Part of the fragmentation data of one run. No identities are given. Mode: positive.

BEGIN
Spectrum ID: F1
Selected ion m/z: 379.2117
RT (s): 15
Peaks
  peak 214.9529 100
  peak 256.9642 28
  peak 232.9636 19
  peak 258.9601 16
  peak 172.9425 16
  peak 149.0242 13
  peak 275.0117 11
  peak 257.0010 10
  peak 258.9413 8
  peak 154.9320 7
END

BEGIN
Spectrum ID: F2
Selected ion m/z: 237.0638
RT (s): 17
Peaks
  peak 98.9698 100
  peak 158.9865 55
  peak 159.0227 29
  peak 176.9957 12
  peak 219.0404 12
  peak 177.0330 8
  peak 116.9610 8
  peak 195.0234 7
  peak 219.0043 7
  peak 116.9791 6
END

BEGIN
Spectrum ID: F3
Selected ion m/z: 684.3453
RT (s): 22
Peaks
  peak 649.2711 100
  peak 433.1832 85
  peak 667.2792 31
  peak 217.0946 28
  peak 389.1587 19
  peak 155.0612 17
  peak 561.2239 14
  peak 605.2466 14
  peak 173.0708 13
  peak 261.1181 9
END

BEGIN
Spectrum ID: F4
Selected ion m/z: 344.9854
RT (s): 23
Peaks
  peak 262.9816 100
  peak 344.9859 81
  peak 104.9926 26
  peak 285.0698 5
  peak 180.9794 2
  peak 328.0779 1
  peak 262.1415 1
  peak 280.9929 1
  peak 328.2078 1
  peak 302.1498 1
END

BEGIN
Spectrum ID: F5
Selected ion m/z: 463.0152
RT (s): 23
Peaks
  peak 299.0106 100
  peak 135.0025 56
  peak 463.0132 26
  peak 381.0937 8
  peak 217.0801 7
  peak 403.0100 5
  peak 269.0019 4
  peak 217.0019 4
  peak 299.0836 4
  peak 186.9991 4
END

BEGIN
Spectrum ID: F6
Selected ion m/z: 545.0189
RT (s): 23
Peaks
  peak 299.0074 100
  peak 545.0178 74
  peak 135.0020 53
  peak 463.0196 27
  peak 268.9984 16
  peak 381.0862 14
  peak 217.0825 13
  peak 186.9961 11
  peak 381.0081 9
  peak 462.9968 8
END

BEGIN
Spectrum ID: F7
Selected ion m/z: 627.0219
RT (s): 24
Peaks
  peak 299.0086 100
  peak 463.0175 40
  peak 627.0264 37
  peak 135.0030 34
  peak 545.0173 24
  peak 268.9992 20
  peak 545.0390 9
  peak 381.0797 8
  peak 217.0853 7
  peak 566.9459 6
END

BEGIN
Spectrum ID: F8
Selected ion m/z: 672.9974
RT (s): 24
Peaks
  peak 344.9830 100
  peak 672.9984 57
  peak 508.9908 53
  peak 262.9816 33
  peak 426.9846 12
  peak 591.0054 10
  peak 590.9856 6
  peak 427.0184 6
  peak 269.0061 4
  peak 186.9923 3
END

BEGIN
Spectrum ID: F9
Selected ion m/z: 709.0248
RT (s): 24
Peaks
  peak 709.0231 100
  peak 545.0188 74
  peak 299.0093 73
  peak 463.0102 73
  peak 135.0050 38
  peak 381.0287 13
  peak 299.0811 11
  peak 268.9975 8
  peak 627.0331 4
END

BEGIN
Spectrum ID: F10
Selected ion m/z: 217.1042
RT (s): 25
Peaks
  peak 217.1043 100
  peak 135.0024 32
  peak 98.9751 4
  peak 173.0794 3
  peak 104.1092 2
  peak 200.1725 1
  peak 157.0177 1
  peak 95.0904 1
  peak 130.9139 1
  peak 71.0602 1
END

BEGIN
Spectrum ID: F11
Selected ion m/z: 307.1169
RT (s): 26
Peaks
  peak 307.1153 100
  peak 160.0387 19
  peak 225.1140 12
  peak 220.9711 9
  peak 164.9189 6
  peak 247.0006 5
  peak 289.1420 3
  peak 263.1445 2
  peak 247.1265 2
  peak 224.9582 2
END

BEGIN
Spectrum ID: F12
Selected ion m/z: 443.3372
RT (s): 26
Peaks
  peak 443.3356 100
  peak 426.3174 23
  peak 401.1852 10
  peak 175.1351 5
  peak 386.1589 5
  peak 382.9923 4
  peak 402.1725 4
  peak 357.0107 3
  peak 338.9958 3
  peak 234.1815 3
END

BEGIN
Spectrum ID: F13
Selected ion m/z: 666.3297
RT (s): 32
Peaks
  peak 649.3085 100
  peak 666.3382 47
  peak 155.0703 13
  peak 409.1670 12
  peak 410.1614 11
  peak 387.1811 8
  peak 657.8267 6
  peak 279.0967 6
  peak 543.8564 6
  peak 280.2357 5
END

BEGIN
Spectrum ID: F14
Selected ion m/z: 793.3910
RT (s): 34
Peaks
  peak 388.1857 100
  peak 389.1856 100
  peak 406.2152 53
  peak 405.2074 51
  peak 390.1902 50
  peak 387.1802 49
  peak 793.3993 34
  peak 407.2214 26
  peak 404.2119 24
  peak 267.1213 13
END

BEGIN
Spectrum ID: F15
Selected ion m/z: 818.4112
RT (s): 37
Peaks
  peak 415.2123 100
  peak 432.2386 51
  peak 818.4104 25
  peak 387.1806 25
  peak 404.2062 16
  peak 119.0853 11
  peak 281.1384 6
  peak 135.0799 3
  peak 267.1231 2
  peak 105.0702 1
END

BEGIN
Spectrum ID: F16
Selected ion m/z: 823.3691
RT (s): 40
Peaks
  peak 437.1934 100
  peak 823.3671 24
  peak 409.1622 22
  peak 435.7953 1
END

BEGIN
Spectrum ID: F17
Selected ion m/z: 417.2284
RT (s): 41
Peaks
  peak 119.0857 100
  peak 120.0884 62
  peak 121.0924 18
  peak 135.0778 12
  peak 136.0838 7
  peak 400.2580 7
  peak 102.1287 6
  peak 103.1313 5
  peak 372.9457 4
  peak 208.9542 4
END

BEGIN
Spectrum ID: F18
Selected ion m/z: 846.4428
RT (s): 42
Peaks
  peak 415.2115 100
  peak 432.2374 49
  peak 846.4396 26
  peak 119.0852 10
  peak 281.1382 6
  peak 135.0803 3
  peak 397.1985 2
  peak 295.1170 1
END

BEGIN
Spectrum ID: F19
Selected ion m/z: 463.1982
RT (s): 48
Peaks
  peak 463.1981 100
  peak 59.0626 22
  peak 278.9850 11
  peak 446.1166 8
  peak 296.9410 8
  peak 281.0594 7
  peak 330.9767 7
  peak 298.9687 7
  peak 341.0193 6
  peak 342.0161 5
END

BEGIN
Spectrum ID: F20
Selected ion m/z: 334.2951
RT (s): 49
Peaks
  peak 334.2948 100
  peak 242.2469 19
  peak 286.2710 10
  peak 88.0766 4
  peak 132.1020 3
  peak 316.2905 2
  peak 162.1118 2
  peak 299.1935 2
  peak 86.0634 2
  peak 254.2447 2
END

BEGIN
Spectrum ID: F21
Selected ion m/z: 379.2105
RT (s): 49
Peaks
  peak 214.9525 100
  peak 256.9628 24
  peak 258.9475 20
  peak 232.9641 20
  peak 258.9705 18
  peak 274.9702 17
  peak 149.0211 15
  peak 275.0103 14
  peak 379.2081 11
  peak 172.9423 11
END

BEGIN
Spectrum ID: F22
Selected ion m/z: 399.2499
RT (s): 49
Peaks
  peak 399.2501 100
  peak 338.9675 57
  peak 299.1615 35
  peak 256.9643 24
  peak 199.0710 22
  peak 356.9907 18
  peak 274.9689 17
  peak 364.2198 7
  peak 382.2173 6
  peak 382.2807 6
END

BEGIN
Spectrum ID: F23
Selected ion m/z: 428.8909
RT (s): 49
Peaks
  peak 428.8921 100
  peak 208.9519 61
  peak 318.9213 40
  peak 98.9881 29
  peak 369.1942 4
END

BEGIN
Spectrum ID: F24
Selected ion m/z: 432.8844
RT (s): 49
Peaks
  peak 432.8845 100
  peak 415.2092 46
  peak 416.2115 40
  peak 320.9185 40
  peak 119.0874 34
  peak 98.9847 26
  peak 135.0792 25
  peak 120.0920 21
  peak 210.9457 13
  peak 208.9569 12
END

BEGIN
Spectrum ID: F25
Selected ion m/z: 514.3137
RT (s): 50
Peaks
  peak 514.3170 100
  peak 100.1131 33
  peak 415.2090 28
  peak 415.2288 13
  peak 497.3814 9
  peak 119.0833 7
  peak 454.1451 7
  peak 512.6612 5
  peak 454.8718 5
  peak 83.0868 5
END

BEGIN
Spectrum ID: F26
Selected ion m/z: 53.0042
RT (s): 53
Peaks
  peak 53.0049 100
END

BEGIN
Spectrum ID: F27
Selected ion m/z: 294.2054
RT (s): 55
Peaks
  peak 221.1166 100
  peak 277.1806 47
  peak 161.0940 40
  peak 203.1080 33
  peak 179.1069 15
  peak 157.0474 12
  peak 203.0951 11
  peak 277.1299 11
  peak 175.1127 8
  peak 165.0533 6
END

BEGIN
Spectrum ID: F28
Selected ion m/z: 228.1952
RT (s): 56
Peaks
  peak 228.1976 100
  peak 175.1484 50
  peak 211.1685 47
  peak 95.0861 44
  peak 193.1601 43
  peak 109.1020 26
  peak 67.0567 24
  peak 55.0570 16
  peak 81.0712 16
  peak 83.0866 16
END

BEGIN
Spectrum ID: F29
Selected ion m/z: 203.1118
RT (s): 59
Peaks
  peak 101.0089 100
  peak 143.0546 83
  peak 82.9965 70
  peak 119.0193 41
  peak 161.0299 38
  peak 161.0656 30
  peak 143.0156 28
  peak 130.9613 18
  peak 125.0375 18
  peak 123.0967 13
END

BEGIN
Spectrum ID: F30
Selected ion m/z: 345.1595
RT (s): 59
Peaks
  peak 328.0844 100
  peak 165.0030 21
  peak 225.0073 17
  peak 154.0784 14
  peak 183.0151 11
  peak 105.0349 11
  peak 163.0703 10
  peak 292.1989 10
  peak 165.0794 9
  peak 153.0683 9
END

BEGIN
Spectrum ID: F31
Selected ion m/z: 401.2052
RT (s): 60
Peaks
  peak 59.0618 100
  peak 296.9584 45
  peak 88.1125 21
  peak 340.9786 18
  peak 289.0645 17
  peak 272.2749 11
  peak 341.0464 9
  peak 341.0907 9
  peak 192.9784 7
  peak 384.3034 6
END

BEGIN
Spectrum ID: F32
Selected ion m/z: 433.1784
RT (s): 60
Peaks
  peak 119.0880 100
  peak 416.2138 59
  peak 433.1772 52
  peak 271.1605 21
  peak 135.0780 15
  peak 120.0876 14
  peak 416.2237 13
  peak 89.0575 6
  peak 256.9705 5
  peak 240.9823 5
END

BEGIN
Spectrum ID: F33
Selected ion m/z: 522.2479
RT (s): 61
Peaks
  peak 505.2241 100
  peak 522.2487 40
  peak 105.0703 24
  peak 385.1659 21
  peak 265.1019 14
  peak 129.0537 9
  peak 119.0492 8
  peak 518.8090 3
  peak 121.0651 2
  peak 55.0562 2
END

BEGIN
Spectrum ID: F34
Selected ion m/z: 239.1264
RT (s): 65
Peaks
  peak 163.0735 100
  peak 105.0353 97
  peak 239.1255 67
  peak 170.9225 29
  peak 222.1548 20
  peak 57.0369 10
  peak 180.9722 6
  peak 175.1229 6
  peak 133.0884 5
  peak 59.0531 3
END

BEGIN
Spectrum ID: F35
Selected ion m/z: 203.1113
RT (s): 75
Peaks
  peak 101.0072 100
  peak 143.0540 55
  peak 82.9978 54
  peak 161.0655 26
  peak 119.0196 17
  peak 153.0624 11
  peak 111.0049 9
  peak 185.1292 9
  peak 161.9658 8
  peak 143.0178 8
END

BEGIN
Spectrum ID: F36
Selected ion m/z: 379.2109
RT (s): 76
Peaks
  peak 214.9551 100
  peak 232.9635 28
  peak 256.9656 24
  peak 172.9425 18
  peak 274.9715 13
  peak 275.0075 13
  peak 318.9618 11
  peak 149.0273 10
  peak 250.9675 10
  peak 256.9957 9
END

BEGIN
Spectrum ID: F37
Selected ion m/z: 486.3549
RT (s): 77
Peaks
  peak 486.3587 100
  peak 88.1138 41
  peak 214.9934 13
  peak 141.0866 5
  peak 113.0627 4
  peak 149.0282 2
  peak 363.9493 2
  peak 100.1075 1
END

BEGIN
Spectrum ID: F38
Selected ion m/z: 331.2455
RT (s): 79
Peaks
  peak 314.1472 100
  peak 149.0239 89
  peak 91.0549 62
  peak 92.0591 44
  peak 150.0261 41
  peak 278.2151 28
  peak 295.2227 27
  peak 205.0845 26
  peak 277.2176 23
  peak 206.0882 20
END

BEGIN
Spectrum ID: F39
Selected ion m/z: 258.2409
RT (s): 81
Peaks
  peak 258.2410 100
  peak 230.2467 70
  peak 240.2338 32
  peak 157.0202 17
  peak 241.0067 14
  peak 98.9743 14
  peak 223.0918 11
  peak 241.2224 9
  peak 241.1753 8
  peak 240.2659 7
END

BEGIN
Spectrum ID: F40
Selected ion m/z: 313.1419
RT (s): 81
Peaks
  peak 149.0244 100
  peak 91.0554 86
  peak 205.0868 35
  peak 222.1178 7
  peak 98.9718 5
  peak 295.2360 4
  peak 186.8885 3
  peak 112.9202 2
  peak 93.0717 2
END

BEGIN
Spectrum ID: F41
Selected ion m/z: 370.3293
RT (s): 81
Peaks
  peak 352.3250 100
  peak 335.2952 71
  peak 317.2805 41
  peak 352.2985 29
  peak 228.1998 24
  peak 317.2959 22
  peak 147.1188 20
  peak 353.2612 20
  peak 99.0842 16
  peak 325.2749 15
END

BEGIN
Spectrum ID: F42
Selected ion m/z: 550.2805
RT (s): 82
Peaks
  peak 533.2576 100
  peak 550.2823 41
  peak 119.0848 39
  peak 399.1788 9
  peak 429.9362 5
  peak 129.0600 4
  peak 265.1051 4
  peak 119.0494 2
  peak 399.1600 2
  peak 117.0718 1
END

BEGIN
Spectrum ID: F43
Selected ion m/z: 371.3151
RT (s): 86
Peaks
  peak 371.3202 100
  peak 59.0630 55
  peak 268.2658 44
  peak 353.3255 40
  peak 355.0783 35
  peak 354.1932 34
  peak 336.2952 33
  peak 129.0534 30
  peak 266.9854 22
  peak 102.1300 18
END

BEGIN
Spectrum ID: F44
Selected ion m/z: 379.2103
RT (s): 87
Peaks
  peak 214.9527 100
  peak 258.9634 25
  peak 232.9641 23
  peak 256.9648 22
  peak 149.0208 16
  peak 172.9418 11
  peak 275.0072 10
  peak 256.9988 9
  peak 276.9527 8
  peak 258.9453 8
END

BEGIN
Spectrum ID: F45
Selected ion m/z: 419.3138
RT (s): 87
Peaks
  peak 149.0235 100
  peak 419.3152 81
  peak 298.9491 41
  peak 256.9610 41
  peak 192.9380 33
  peak 402.3481 29
  peak 192.8873 27
  peak 210.9574 25
  peak 363.1651 23
  peak 358.9585 23
END

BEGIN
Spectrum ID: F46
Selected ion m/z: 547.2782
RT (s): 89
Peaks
  peak 547.2804 100
  peak 530.3796 16
  peak 59.0619 15
  peak 545.5409 4
  peak 119.0860 4
  peak 530.2704 3
  peak 292.2331 3
  peak 338.8845 2
  peak 404.2535 2
  peak 291.2297 2
END

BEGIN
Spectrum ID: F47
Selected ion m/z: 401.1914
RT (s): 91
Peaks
  peak 401.1944 100
  peak 296.9642 10
  peak 341.0891 8
  peak 300.2896 7
  peak 289.0652 6
  peak 280.9611 6
  peak 236.9329 6
  peak 88.1139 4
  peak 281.0027 4
  peak 232.9653 3
END

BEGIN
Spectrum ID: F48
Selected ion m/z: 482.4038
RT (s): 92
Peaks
  peak 482.4045 100
  peak 283.1741 61
  peak 465.3750 27
  peak 133.0853 14
  peak 177.1080 11
  peak 357.0713 8
  peak 283.0544 5
  peak 299.0797 5
  peak 281.0538 5
  peak 89.0582 4
END

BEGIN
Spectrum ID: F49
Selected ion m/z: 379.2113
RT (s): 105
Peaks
  peak 214.9532 100
  peak 258.9658 31
  peak 256.9660 24
  peak 232.9633 18
  peak 275.0091 17
  peak 149.0227 16
  peak 172.9445 14
  peak 319.0011 13
  peak 274.9757 13
  peak 276.9743 12
END

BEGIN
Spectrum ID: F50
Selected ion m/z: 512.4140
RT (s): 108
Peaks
  peak 184.0727 100
  peak 185.0759 43
  peak 186.0772 33
  peak 512.4117 17
  peak 494.3501 11
  peak 327.2000 6
  peak 495.3886 4
  peak 124.9993 4
  peak 86.0973 4
  peak 133.0854 2
END

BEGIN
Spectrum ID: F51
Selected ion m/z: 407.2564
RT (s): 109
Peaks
  peak 282.0568 100
  peak 224.0639 75
  peak 208.0299 74
  peak 155.0096 64
  peak 346.9988 60
  peak 390.1063 56
  peak 222.8815 53
  peak 263.1716 48
  peak 226.0448 42
  peak 223.0631 36
END

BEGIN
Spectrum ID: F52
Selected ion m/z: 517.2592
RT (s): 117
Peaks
  peak 458.2913 100
  peak 517.2626 30
  peak 457.2896 22
  peak 104.1084 13
  peak 414.2648 10
  peak 119.0869 10
  peak 161.0196 8
  peak 334.2917 4
  peak 328.2933 4
  peak 187.0334 3
END

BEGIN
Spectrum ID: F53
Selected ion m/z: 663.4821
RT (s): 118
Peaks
  peak 663.4799 100
  peak 184.0734 46
  peak 562.3653 18
  peak 544.3569 7
  peak 562.3965 3
  peak 516.3605 2
  peak 104.1013 2
  peak 124.9997 2
  peak 532.3470 2
  peak 601.6527 1
END

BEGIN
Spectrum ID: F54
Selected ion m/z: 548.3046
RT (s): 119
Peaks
  peak 548.3076 100
  peak 492.2760 16
  peak 489.2349 15
  peak 433.1985 6
  peak 496.7508 5
  peak 104.1080 4
  peak 162.9491 4
  peak 445.2006 3
  peak 473.2696 2
  peak 309.2097 2
END

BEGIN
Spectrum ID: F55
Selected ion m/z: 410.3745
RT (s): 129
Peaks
  peak 149.0233 100
  peak 410.3723 73
  peak 393.2273 40
  peak 59.0631 33
  peak 279.1603 12
  peak 167.0327 11
  peak 261.1483 11
  peak 393.3221 8
  peak 115.0759 7
  peak 113.1333 4
END

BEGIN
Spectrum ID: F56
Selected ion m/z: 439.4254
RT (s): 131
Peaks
  peak 439.4243 100
  peak 88.1129 91
  peak 214.9529 74
  peak 256.9642 41
  peak 422.3580 29
  peak 239.1495 23
  peak 232.9657 17
  peak 258.9473 17
  peak 274.9747 17
  peak 379.2320 15
END

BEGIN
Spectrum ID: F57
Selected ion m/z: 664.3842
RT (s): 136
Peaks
  peak 647.3574 100
  peak 664.3835 74
  peak 535.2361 21
  peak 517.2216 13
  peak 295.1142 9
  peak 527.3034 7
  peak 591.3048 7
  peak 105.0708 6
  peak 407.2474 5
  peak 629.3466 4
END

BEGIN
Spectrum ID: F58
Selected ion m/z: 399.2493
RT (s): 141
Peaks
  peak 399.2492 100
  peak 338.9685 29
  peak 299.1619 28
  peak 199.0716 18
  peak 256.9645 12
  peak 356.9728 7
  peak 296.2965 4
  peak 180.9816 4
  peak 274.9777 4
  peak 101.0973 4
END

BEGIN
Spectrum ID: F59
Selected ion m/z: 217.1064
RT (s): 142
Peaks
  peak 217.1059 100
  peak 98.9761 64
  peak 157.0152 38
  peak 158.0138 17
  peak 155.0794 12
  peak 173.0844 10
  peak 154.0918 7
  peak 116.9862 5
  peak 101.0609 5
  peak 128.0628 4
END

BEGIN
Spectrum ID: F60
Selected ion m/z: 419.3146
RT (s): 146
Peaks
  peak 419.3206 100
  peak 149.0227 96
  peak 298.9464 35
  peak 275.1588 32
  peak 275.0117 29
  peak 252.9086 24
  peak 210.9590 22
  peak 194.8840 21
  peak 234.9505 17
  peak 322.3110 15
END

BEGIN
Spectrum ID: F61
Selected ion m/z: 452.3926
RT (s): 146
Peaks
  peak 239.1482 100
  peak 452.3927 84
  peak 435.3737 26
  peak 177.1138 21
  peak 89.0595 14
  peak 271.9491 10
  peak 195.1197 10
  peak 435.3393 9
  peak 133.0874 8
  peak 243.9851 6
END

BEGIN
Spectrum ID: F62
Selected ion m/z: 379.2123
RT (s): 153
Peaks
  peak 214.9534 100
  peak 256.9631 26
  peak 258.9626 23
  peak 275.0094 19
  peak 232.9645 17
  peak 172.9424 16
  peak 149.0231 12
  peak 196.9442 11
  peak 319.0002 11
  peak 318.9739 9
END

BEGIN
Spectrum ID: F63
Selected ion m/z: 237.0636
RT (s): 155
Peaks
  peak 98.9750 100
  peak 158.9959 57
  peak 159.0332 33
  peak 195.0394 21
  peak 219.0585 17
  peak 116.9674 13
  peak 177.0034 8
  peak 116.9843 8
  peak 177.0408 6
  peak 219.0123 4
END

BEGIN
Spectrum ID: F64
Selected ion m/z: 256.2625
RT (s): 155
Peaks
  peak 256.2627 100
  peak 163.0752 65
  peak 239.1247 34
  peak 105.0332 16
  peak 239.1510 13
  peak 88.0746 12
  peak 154.9789 11
  peak 59.0534 9
  peak 113.9519 7
  peak 98.9744 4
END

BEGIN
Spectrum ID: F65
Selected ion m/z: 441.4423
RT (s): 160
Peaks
  peak 88.1134 100
  peak 441.4406 74
  peak 257.0021 45
  peak 381.2454 28
  peak 214.9529 22
  peak 338.9991 19
  peak 172.9485 16
  peak 276.9745 15
  peak 260.9620 14
  peak 149.0213 13
END

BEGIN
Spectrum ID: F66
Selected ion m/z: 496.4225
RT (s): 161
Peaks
  peak 496.4207 100
  peak 283.1758 51
  peak 479.3967 33
  peak 133.0845 10
  peak 177.1106 9
  peak 89.0613 6
  peak 195.1218 5
  peak 374.9532 3
  peak 307.1925 2
  peak 376.3099 1
END

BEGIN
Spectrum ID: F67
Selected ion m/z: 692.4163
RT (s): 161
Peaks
  peak 675.3884 100
  peak 692.4141 61
  peak 545.2606 11
  peak 563.2588 10
  peak 119.0844 10
  peak 619.3326 5
  peak 675.4293 5
  peak 295.1123 5
  peak 563.2833 4
  peak 133.0640 3
END

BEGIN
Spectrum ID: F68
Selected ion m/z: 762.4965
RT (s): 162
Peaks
  peak 762.4906 100
  peak 88.1136 12
  peak 700.1667 2
  peak 700.1349 1
  peak 281.0675 1
END

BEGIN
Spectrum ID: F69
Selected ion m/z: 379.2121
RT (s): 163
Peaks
  peak 214.9542 100
  peak 256.9650 25
  peak 258.9656 22
  peak 149.0222 21
  peak 232.9631 18
  peak 172.9426 14
  peak 379.2168 14
  peak 275.0136 13
  peak 276.9803 12
  peak 154.9317 10
END

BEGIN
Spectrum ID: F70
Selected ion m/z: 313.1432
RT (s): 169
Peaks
  peak 149.0229 100
  peak 91.0555 88
  peak 313.1419 44
  peak 205.0849 34
  peak 295.2251 24
  peak 296.2004 10
  peak 239.0657 6
  peak 121.0298 5
  peak 93.0287 5
  peak 277.2190 5
END

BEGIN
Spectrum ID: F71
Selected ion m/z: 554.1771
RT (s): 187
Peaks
  peak 371.1029 100
  peak 355.0714 62
  peak 223.0640 26
  peak 281.0506 21
  peak 554.1806 19
  peak 266.9994 15
  peak 537.1469 11
  peak 207.0321 10
  peak 297.0821 8
  peak 341.0195 6
END

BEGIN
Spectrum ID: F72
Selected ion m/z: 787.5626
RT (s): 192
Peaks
  peak 787.5602 100
  peak 443.2676 94
  peak 727.5372 40
  peak 309.2094 17
  peak 327.2203 9
  peak 653.5022 9
  peak 383.2467 8
  peak 635.4899 8
  peak 401.2565 6
  peak 461.2792 4
END

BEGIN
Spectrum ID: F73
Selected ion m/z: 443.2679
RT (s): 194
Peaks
  peak 443.2681 100
  peak 309.2093 100
  peak 327.2213 31
  peak 383.2477 14
  peak 345.2258 3
  peak 401.2544 3
  peak 341.2368 2
  peak 365.2306 1
  peak 353.2349 1
END

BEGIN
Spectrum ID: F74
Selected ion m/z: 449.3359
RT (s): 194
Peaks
  peak 449.3305 100
  peak 367.2819 84
  peak 59.0624 45
  peak 389.2662 32
  peak 407.2497 7
  peak 104.9921 6
  peak 389.3403 5
  peak 375.2344 3
  peak 393.2545 2
END

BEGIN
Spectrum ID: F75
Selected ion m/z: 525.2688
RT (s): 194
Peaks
  peak 465.2491 100
  peak 525.2666 35
  peak 391.2173 12
  peak 367.2840 8
  peak 409.2212 5
  peak 213.0078 4
  peak 180.9753 2
  peak 405.2299 2
  peak 180.9837 2
  peak 483.2632 1
END

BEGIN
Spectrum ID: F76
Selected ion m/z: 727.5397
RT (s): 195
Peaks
  peak 727.5389 100
  peak 653.5030 37
  peak 635.4958 33
  peak 309.2110 28
  peak 401.2573 23
  peak 383.2517 14
  peak 327.2198 13
  peak 667.5207 11
  peak 443.2701 5
  peak 475.2901 5
END

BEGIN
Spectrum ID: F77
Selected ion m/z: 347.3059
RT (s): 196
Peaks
  peak 329.2985 100
  peak 347.3058 32
  peak 287.2259 19
  peak 255.2555 18
  peak 226.9705 18
  peak 109.1051 16
  peak 294.2122 16
  peak 287.0779 16
  peak 302.9675 13
  peak 273.2687 12
END

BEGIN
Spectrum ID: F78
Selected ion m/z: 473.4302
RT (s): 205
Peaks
  peak 413.2663 100
  peak 88.1131 41
  peak 473.4276 36
  peak 414.2764 9
  peak 301.1400 5
  peak 290.9289 4
  peak 431.2758 3
END

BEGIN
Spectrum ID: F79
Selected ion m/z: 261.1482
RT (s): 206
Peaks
  peak 98.9756 100
  peak 159.9998 49
  peak 99.9776 37
  peak 158.9993 26
  peak 159.0357 23
  peak 160.0411 20
  peak 177.0089 20
  peak 140.0011 17
  peak 201.0677 17
  peak 116.9854 13
END

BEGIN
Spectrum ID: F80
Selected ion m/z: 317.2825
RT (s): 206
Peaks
  peak 256.9648 100
  peak 274.9760 50
  peak 317.2807 45
  peak 136.9248 17
  peak 196.9177 16
  peak 98.9755 13
  peak 274.9981 11
  peak 196.9849 11
  peak 214.9516 10
  peak 196.9463 8
END

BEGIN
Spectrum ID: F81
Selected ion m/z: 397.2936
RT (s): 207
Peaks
  peak 397.2944 100
  peak 149.0231 31
  peak 285.1638 23
  peak 380.2144 20
  peak 173.0424 17
  peak 256.9662 15
  peak 155.0306 13
  peak 274.9753 10
  peak 150.0278 10
  peak 216.9507 9
END

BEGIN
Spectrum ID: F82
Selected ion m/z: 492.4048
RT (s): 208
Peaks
  peak 102.1280 100
  peak 475.2975 58
  peak 363.1688 46
  peak 492.4055 41
  peak 419.2344 24
  peak 307.1078 23
  peak 251.0474 18
  peak 432.2830 5
  peak 269.1514 2
  peak 388.0919 2
END

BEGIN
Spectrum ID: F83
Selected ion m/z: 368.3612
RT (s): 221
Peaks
  peak 59.0624 100
  peak 149.0221 29
  peak 351.2260 24
  peak 333.2067 19
  peak 333.2782 14
  peak 221.0814 8
  peak 351.2946 5
  peak 101.0598 4
  peak 351.3218 4
  peak 102.1283 3
END

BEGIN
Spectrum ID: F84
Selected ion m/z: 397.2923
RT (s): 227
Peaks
  peak 397.2932 100
  peak 173.0420 29
  peak 285.1675 25
  peak 155.0315 15
  peak 380.2179 12
  peak 149.0228 9
  peak 150.0263 7
  peak 256.9651 6
  peak 303.1793 4
  peak 216.9481 3
END

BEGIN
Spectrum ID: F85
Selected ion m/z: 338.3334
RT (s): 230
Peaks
  peak 338.3318 100
  peak 321.3048 48
  peak 321.2921 34
  peak 95.0840 19
  peak 321.2190 18
  peak 215.9718 15
  peak 69.0718 15
  peak 303.2917 13
  peak 158.0096 13
  peak 88.1144 12
END

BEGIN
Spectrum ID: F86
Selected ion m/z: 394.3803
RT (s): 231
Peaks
  peak 59.0627 100
  peak 394.3760 40
  peak 151.0286 23
  peak 195.1225 19
  peak 377.3257 18
  peak 149.0228 14
  peak 150.0280 13
  peak 152.0316 11
  peak 282.1671 4
  peak 359.2956 4
END

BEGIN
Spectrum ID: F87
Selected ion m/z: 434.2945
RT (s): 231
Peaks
  peak 434.2981 100
  peak 374.2708 74
  peak 392.2820 27
  peak 399.3248 17
  peak 372.2560 6
  peak 417.3333 4
  peak 381.3173 4
  peak 320.3065 4
  peak 98.9739 4
  peak 399.2448 2
END

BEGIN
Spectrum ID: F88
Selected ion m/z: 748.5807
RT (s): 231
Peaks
  peak 413.2652 100
  peak 748.5813 17
  peak 358.3073 12
  peak 411.9289 1
END

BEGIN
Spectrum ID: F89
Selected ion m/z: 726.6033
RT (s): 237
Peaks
  peak 391.2851 100
  peak 149.0231 34
  peak 279.1586 13
  peak 167.0339 11
  peak 336.1306 9
  peak 414.2682 7
  peak 335.1274 6
  peak 336.2574 6
  peak 261.1504 5
  peak 726.6096 5
END

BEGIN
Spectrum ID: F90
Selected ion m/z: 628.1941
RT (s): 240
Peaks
  peak 371.1015 100
  peak 355.0698 86
  peak 628.1948 67
  peak 445.1192 29
  peak 223.0634 22
  peak 281.0505 16
  peak 429.0878 15
  peak 266.9997 13
  peak 341.0181 13
  peak 297.0827 8
END

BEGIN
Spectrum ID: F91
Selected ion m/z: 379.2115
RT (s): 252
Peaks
  peak 214.9521 100
  peak 258.9615 35
  peak 256.9647 27
  peak 274.9767 22
  peak 172.9409 18
  peak 232.9624 17
  peak 149.0215 16
  peak 275.0153 16
  peak 345.3211 16
  peak 276.9810 15
END

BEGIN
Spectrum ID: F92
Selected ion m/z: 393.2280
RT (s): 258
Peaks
  peak 149.0229 100
  peak 150.0266 91
  peak 151.0278 58
  peak 167.0334 12
  peak 168.0372 11
  peak 281.1643 11
  peak 169.0390 9
  peak 280.1635 8
  peak 71.0869 4
  peak 113.1323 4
END

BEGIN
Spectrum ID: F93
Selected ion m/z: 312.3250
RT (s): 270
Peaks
  peak 312.3236 100
  peak 295.1891 11
  peak 295.2090 7
  peak 277.2155 4
  peak 102.0909 3
  peak 149.0246 3
  peak 139.1152 3
  peak 89.0616 2
  peak 221.1299 2
  peak 93.0833 1
END

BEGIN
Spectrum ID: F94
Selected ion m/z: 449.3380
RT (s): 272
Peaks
  peak 59.0626 100
  peak 449.3418 82
  peak 59.0833 5
END

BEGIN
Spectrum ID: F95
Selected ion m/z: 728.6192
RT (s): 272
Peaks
  peak 391.2852 100
  peak 149.0230 36
  peak 279.1593 12
  peak 167.0335 11
  peak 261.1508 4
  peak 113.1330 3
  peak 728.6215 2
  peak 71.0883 1
END

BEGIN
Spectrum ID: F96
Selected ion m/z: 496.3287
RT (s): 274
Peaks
  peak 436.3094 100
  peak 376.2887 29
  peak 394.2979 12
  peak 454.3205 4
  peak 496.3280 2
  peak 374.2699 1
  peak 283.1747 1
END

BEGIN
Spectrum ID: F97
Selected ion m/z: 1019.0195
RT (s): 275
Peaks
  peak 344.3500 100
  peak 681.6835 83
  peak 1019.0164 17
  peak 343.3488 4
  peak 680.6827 2
END

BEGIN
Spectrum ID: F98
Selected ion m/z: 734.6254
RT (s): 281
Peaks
  peak 397.2925 100
  peak 734.6270 61
  peak 415.3027 32
  peak 285.1671 11
  peak 173.0412 5
  peak 327.0779 3
  peak 303.1790 2
  peak 396.2934 2
  peak 155.0318 1
  peak 397.3944 1
END

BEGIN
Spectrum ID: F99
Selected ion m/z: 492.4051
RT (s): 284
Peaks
  peak 102.1283 100
  peak 492.4055 43
  peak 475.2977 32
  peak 363.1715 27
  peak 419.2362 16
  peak 307.1103 11
  peak 251.0477 9
  peak 60.0834 2
  peak 325.2144 1
END

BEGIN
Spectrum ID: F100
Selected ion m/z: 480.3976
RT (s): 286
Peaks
  peak 480.3904 100
  peak 88.1137 74
  peak 281.0545 25
  peak 89.1166 21
  peak 463.3795 19
  peak 207.0313 19
  peak 371.1130 13
  peak 297.0858 13
  peak 463.1269 12
  peak 223.0641 12
END

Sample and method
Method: reversed phase LC-QTOF
Run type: standard
Material: lipid standards
Title: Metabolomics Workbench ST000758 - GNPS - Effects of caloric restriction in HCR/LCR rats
